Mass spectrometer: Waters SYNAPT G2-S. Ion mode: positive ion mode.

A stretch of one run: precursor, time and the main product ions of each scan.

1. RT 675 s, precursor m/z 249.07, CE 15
113.11;999
123.19;555
67.30;507
226.66;476
59.95;396
139.41;317
145.03;317
70.92;301
133.35;284
138.20;270
113.00;238
158.03;222

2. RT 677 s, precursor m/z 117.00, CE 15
100.36;999
107.41;354
80.08;239
50.47;217
67.81;217
96.56;203
103.50;203
81.65;195
52.82;195
51.89;165
69.92;159
111.26;159
74.62;145
108.81;145
114.59;143
104.95;135
86.12;134
67.47;123

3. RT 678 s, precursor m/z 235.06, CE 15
138.95;999
149.97;364
235.06;209
77.87;209
131.01;194
125.66;178
223.98;163
136.04;147
142.04;132
157.39;129
103.02;124
139.95;116

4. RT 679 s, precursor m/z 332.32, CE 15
332.32;999
138.95;486
240.27;371
91.05;340
219.01;310
240.26;253
164.97;123
156.96;110
190.98;109
261.05;94
159.05;73
251.00;64
164.96;63
122.95;63
241.27;61
148.97;55
162.98;54
154.98;53

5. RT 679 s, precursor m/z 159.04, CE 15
117.00;999
87.02;780
159.04;633
131.98;443
103.02;316
78.98;240
96.95;203
132.02;203
115.02;190

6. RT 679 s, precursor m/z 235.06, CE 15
87.03;999
156.96;918
235.06;810
123.95;675
78.98;648
219.01;648
141.03;621
178.00;621
157.96;486
189.00;486
97.04;451
138.95;432
166.95;432
193.54;405
80.98;378
141.96;378
181.14;378

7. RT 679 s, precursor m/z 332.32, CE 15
332.32;999
240.26;621
91.05;320
138.95;248
156.96;228
138.95;197
261.05;184
219.01;178
190.98;163
201.00;121
194.97;113
164.96;100
220.01;98
105.09;96
180.99;90
250.99;81
159.04;79
148.97;73

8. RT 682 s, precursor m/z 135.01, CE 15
87.41;999
55.98;954
135.01;836
98.16;775
121.80;775
114.59;714
54.59;652
60.01;652
75.46;652
60.05;647
62.16;632
116.43;628
94.89;612
61.26;591
78.98;549
50.33;530
88.05;530
125.50;530

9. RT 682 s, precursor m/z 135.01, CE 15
105.00;999
73.01;623
91.05;503
61.97;378

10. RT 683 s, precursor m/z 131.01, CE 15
105.71;999
93.46;690
83.87;571
125.66;535
103.53;488
104.56;452
55.57;392
78.98;380
81.01;380
91.15;380
56.60;380
107.83;369
54.05;355
119.82;321
70.01;309
124.96;272
97.75;262
125.76;250

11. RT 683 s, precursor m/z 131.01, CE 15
104.54;999
94.46;902
95.63;483

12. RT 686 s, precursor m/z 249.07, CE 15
51.69;999
74.73;820
196.25;669
236.71;651
241.76;553
125.20;544
68.24;526
60.42;473
195.45;473
174.30;437
132.55;419
172.48;410
83.44;383
92.32;375
50.32;366
122.94;366
217.12;366
60.59;348

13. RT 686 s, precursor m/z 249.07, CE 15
80.60;999
62.55;633
191.69;543
249.07;414
135.48;401
235.86;362
69.34;349
113.91;349
176.74;349
196.08;323
194.08;298
101.00;246
217.05;233
72.67;220
114.23;194

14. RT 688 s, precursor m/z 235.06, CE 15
138.95;999
139.95;558
209.95;474
148.34;453
112.09;410
65.93;388
235.05;337
139.21;305
177.06;305
90.60;253
71.44;242
74.36;232
156.96;200
117.89;190
136.45;168
152.55;168
158.96;158
204.08;158

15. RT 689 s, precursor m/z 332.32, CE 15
332.33;999
240.26;600
138.95;424
162.98;318
261.05;316
219.01;287
91.05;196
220.99;123
156.96;110
241.27;87
190.98;87
88.86;76
122.95;76
201.00;72
317.08;72
69.92;72
159.05;70
174.98;69

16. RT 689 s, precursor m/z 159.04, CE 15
159.04;999
113.00;841
133.02;718
86.99;714
118.04;666
77.58;403
64.42;368
150.34;368
103.02;298
156.23;263
92.47;245

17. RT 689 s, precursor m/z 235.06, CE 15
138.95;999
130.12;886
156.96;679
115.39;641
123.95;603
195.98;509
174.97;490
202.08;433
159.04;377
120.89;339
208.99;337
176.07;320
78.99;302
95.02;283
177.97;283
66.39;264

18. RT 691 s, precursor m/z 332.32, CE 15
332.32;999
240.26;575
91.05;540
138.95;288
261.06;195
162.98;186
156.96;175
242.64;168
131.01;139
164.96;129
194.97;124
140.96;109
139.22;97
191.98;97
219.01;96
190.98;90
182.95;82
77.04;74

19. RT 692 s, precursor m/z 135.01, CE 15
100.63;999
89.68;826
94.95;716
68.01;641
102.24;629
108.68;617
91.49;580
100.62;502
61.69;432
78.30;407
109.01;407
116.40;382
76.16;358
55.79;333
84.95;296
95.31;284
79.38;259
78.62;246

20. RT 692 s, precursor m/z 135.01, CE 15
61.98;999
135.01;774
50.97;638

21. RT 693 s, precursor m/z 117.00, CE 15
70.75;999
57.42;886
115.15;795
83.40;713
71.02;647
113.10;624
79.82;590
72.21;557
75.44;420
62.65;397
90.33;397
103.02;397
97.50;386
101.14;386
112.94;386
87.90;375
52.59;374
67.80;352

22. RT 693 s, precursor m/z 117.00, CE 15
62.27;999
101.00;892
63.01;678
117.00;678

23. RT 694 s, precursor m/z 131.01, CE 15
86.47;999
58.47;757
75.60;757
78.65;515
63.20;510
98.33;500
73.03;469
81.80;466
116.51;424
50.56;406
75.50;389
105.29;388
59.14;379
61.28;379
98.43;379
121.24;348
101.87;333
58.06;288

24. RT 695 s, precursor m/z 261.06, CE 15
249.07;999
199.80;913
82.01;740
178.52;666
124.43;654
156.09;654
90.99;641
120.88;641
98.83;617
211.96;592
253.97;567
126.43;555
65.67;530
73.77;530
140.11;481
99.66;469
171.69;456
254.75;444

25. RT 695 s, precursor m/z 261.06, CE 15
250.19;999
251.44;961
227.08;569
81.07;506
123.95;417
221.23;417
162.96;405
132.99;379
83.34;376
259.46;354
201.00;329
79.36;291
179.26;288
159.91;266
213.72;266
218.22;266
217.15;240
71.05;228

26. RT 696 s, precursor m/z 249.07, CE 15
166.65;999
219.70;744
68.84;650
110.77;519
192.14;500
55.68;479
226.61;452
122.53;423
198.51;405
198.54;405
50.62;386
153.73;377
176.80;368
140.07;349
99.83;339
74.60;330
161.74;330
78.00;327

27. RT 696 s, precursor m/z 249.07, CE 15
235.06;999
171.10;441
145.30;370
172.74;265
125.02;212
244.12;212
195.12;203
127.95;185
201.82;176
241.94;176
189.85;168
64.56;159
140.12;159
215.97;159

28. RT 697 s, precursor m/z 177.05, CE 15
78.98;999
159.04;769
98.97;643
113.00;471
67.22;448
101.00;344
117.00;321
79.98;276
129.03;264
62.99;253
141.04;241
103.02;230
86.99;218
93.00;195
105.00;184
108.24;184
50.72;161
147.00;161

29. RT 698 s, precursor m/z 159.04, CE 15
62.99;999
95.13;873
59.35;657
153.44;648
121.61;630
99.50;585
106.00;585
159.04;576
54.54;468
96.66;459
142.71;441
86.99;432
88.24;387
122.38;387
59.12;360
159.30;360
65.28;333
137.42;333

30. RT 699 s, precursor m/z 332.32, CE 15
332.32;999
240.26;640
91.05;235
138.95;214
261.06;181
241.27;156
219.01;138
156.96;119
201.00;110
122.95;90
104.95;82
323.35;81
302.56;80
202.98;80
154.96;76
239.91;76
259.04;69
170.06;63

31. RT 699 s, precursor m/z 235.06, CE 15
177.97;999
93.18;883
131.01;514
164.37;514
181.99;471
190.98;471
138.55;400
113.10;357
138.95;327
93.46;314
139.12;300
122.95;283
138.95;272
221.62;271
93.00;228
157.79;214
139.73;200

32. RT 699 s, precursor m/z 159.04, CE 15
118.00;999
159.05;609
159.04;463
105.07;390
55.33;377
146.13;377
78.98;329
62.99;253
117.00;240
112.02;228
86.01;202

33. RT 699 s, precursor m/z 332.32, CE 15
332.32;999
240.26;579
138.95;265
91.05;247
219.01;207
241.27;192
261.05;120
162.98;112
220.99;84
122.96;83
194.97;79
205.03;78
159.04;71
166.98;67
203.98;61
117.00;61
104.94;59
189.00;56

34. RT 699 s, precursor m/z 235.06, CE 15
131.01;999
113.10;939
101.01;636
159.05;636
147.04;545
156.96;545
198.93;484
78.98;454

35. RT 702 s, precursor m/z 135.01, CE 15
57.05;999
107.02;816
126.28;802
57.75;669
80.85;633
68.03;549
71.69;535
85.00;535
118.27;492
51.72;489
81.48;464
103.58;450
108.75;408
103.18;394
104.76;310
68.29;307
73.99;296
94.80;281

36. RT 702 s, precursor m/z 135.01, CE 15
108.93;999
63.05;192
79.43;192

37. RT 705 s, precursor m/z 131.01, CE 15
72.05;999
97.84;784
60.06;597
124.60;535
52.99;522
100.36;522
96.79;507
121.49;461
76.05;459
64.40;446
107.54;369
110.03;353
70.47;349
84.16;338
67.00;292
73.43;284
106.08;277
51.05;230

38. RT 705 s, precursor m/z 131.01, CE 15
129.24;999
89.00;847
105.00;597

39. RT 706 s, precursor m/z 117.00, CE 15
75.37;999
96.05;790
66.06;720
89.08;662
63.11;616
87.07;522
68.31;500
50.66;465
55.86;453
61.75;430
57.52;427
59.81;383
57.09;381
103.97;358
104.47;358
71.92;325
59.86;323
66.11;256

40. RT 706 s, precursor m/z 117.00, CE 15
97.31;999
64.51;353
82.85;238

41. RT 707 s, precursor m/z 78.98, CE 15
57.41;999
65.36;652
51.25;466
77.44;423
58.55;391
50.91;360
79.08;359
56.95;347
66.43;347
65.39;326

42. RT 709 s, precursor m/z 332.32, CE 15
332.32;999
138.95;410
240.27;375
91.05;375
240.26;235
122.96;209
241.27;133
144.98;124
159.04;117
164.96;96
135.29;93
190.98;86
138.95;84
129.51;77
220.99;77
178.98;75
146.95;74
235.06;74

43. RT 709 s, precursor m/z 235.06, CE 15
159.04;999
118.06;666
194.98;666
235.05;615
138.94;512
196.47;512
87.02;478
139.00;444
196.98;392
78.98;376
131.02;376
198.39;342
164.97;338
215.68;308
70.21;290
110.11;273
135.01;256
151.38;256

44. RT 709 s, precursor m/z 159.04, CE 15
159.05;999
159.04;798
117.00;785
159.33;601
139.02;568
117.03;415
145.01;348
78.98;334
68.06;317
111.02;317
85.01;301
86.99;267
159.21;250

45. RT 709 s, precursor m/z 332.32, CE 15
332.32;999
138.95;376
240.26;243
91.05;195
122.95;111
164.96;106
162.98;105
261.06;98
219.01;97
156.96;90
194.97;75
201.00;74
177.00;66
190.98;63
202.98;62
241.28;60
180.99;58
241.27;51

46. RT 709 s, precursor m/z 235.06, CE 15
138.95;999
120.94;261
235.05;250
116.02;244
139.95;204
159.04;182
125.97;170
218.10;148
118.00;136
165.11;136
103.02;113
151.64;96
166.98;85
164.97;79

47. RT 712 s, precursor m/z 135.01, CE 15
58.52;999
72.36;783
63.85;648
126.23;621
114.81;608
62.95;513
128.54;486
108.80;472
95.87;419
114.30;405
67.66;391
71.55;391
73.97;388
113.91;378
54.14;337
76.77;337
107.83;337
75.65;297

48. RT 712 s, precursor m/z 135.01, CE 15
120.58;999
86.21;683
122.04;683
85.01;548
78.98;473
105.00;447
114.06;368

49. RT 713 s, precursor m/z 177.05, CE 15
74.38;999
78.98;637
118.12;594
76.62;493
160.05;443
131.47;354
78.99;339
128.19;303
133.03;303
103.00;278
107.00;278
125.81;278
177.16;266
141.04;253
97.01;240
159.04;209
159.05;190
87.02;177

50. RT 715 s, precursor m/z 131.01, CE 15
88.65;999
88.57;791
92.02;513
59.54;478
93.48;400
75.01;400
79.07;382
101.72;382
121.99;365
110.61;356
70.14;295
52.28;287
60.27;287
81.62;287
92.53;287
84.85;235
109.44;235
62.99;217

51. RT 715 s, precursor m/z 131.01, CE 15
109.94;999
128.05;363
131.01;316
67.04;227

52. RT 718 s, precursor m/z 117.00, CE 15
112.30;999
95.12;779
67.27;626
61.03;549
84.15;527
115.14;483
81.31;472
71.97;450
89.60;447
101.53;384
113.54;384
81.06;373
84.91;315
98.46;297
54.92;286
104.35;286
61.38;260
94.07;253

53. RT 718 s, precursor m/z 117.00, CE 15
69.44;999
98.14;841
109.02;762

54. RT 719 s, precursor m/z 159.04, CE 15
127.02;999
52.91;923
98.84;848
77.91;818
79.07;802
58.36;787
153.24;757
57.38;741
100.01;681
116.10;681
85.01;666
55.82;651
52.82;636
128.05;636
86.63;620
126.21;605
64.08;590
117.00;575

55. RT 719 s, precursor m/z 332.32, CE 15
332.32;999
91.05;260
261.05;239
138.95;231
240.26;165
240.27;146
190.98;132
64.50;123
164.96;82
122.95;79
219.01;78
162.98;76
109.15;62
221.89;54
314.16;53
194.97;52
156.96;51
241.26;49

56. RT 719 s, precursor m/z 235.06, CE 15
138.95;999
148.97;753
228.09;671
140.94;424
139.95;383
120.94;369
156.96;362
162.98;356
115.02;301
235.06;301
160.97;287
172.97;287
156.96;281
152.11;274
129.03;233
190.97;232
122.95;205
231.10;205

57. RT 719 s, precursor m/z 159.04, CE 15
159.04;999
101.00;804
62.99;560
117.00;524
71.05;328
123.02;292
129.03;280
115.02;268
85.01;231
87.02;195
63.90;183
104.62;171
113.01;171

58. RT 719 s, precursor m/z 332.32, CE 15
332.32;999
240.26;674
138.95;497
91.05;379
219.01;207
140.97;175
190.98;140
241.27;109
122.96;96
202.98;81
156.96;80
261.06;79
163.26;77
191.97;77
55.55;77
107.11;67
259.04;64
95.04;60

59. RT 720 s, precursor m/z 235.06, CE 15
138.95;999
219.12;320
125.22;134
122.96;104
142.08;104
164.96;86
195.97;78
94.50;71
176.96;67
166.94;63
226.50;56

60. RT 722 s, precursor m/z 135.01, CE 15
100.92;999
65.11;809
71.54;777
56.21;745
74.27;729
92.34;698
95.37;602
95.94;602
117.64;602
120.18;602
70.57;571
110.55;539
88.63;507
121.00;507
55.05;476
114.17;460
125.01;460
121.04;412
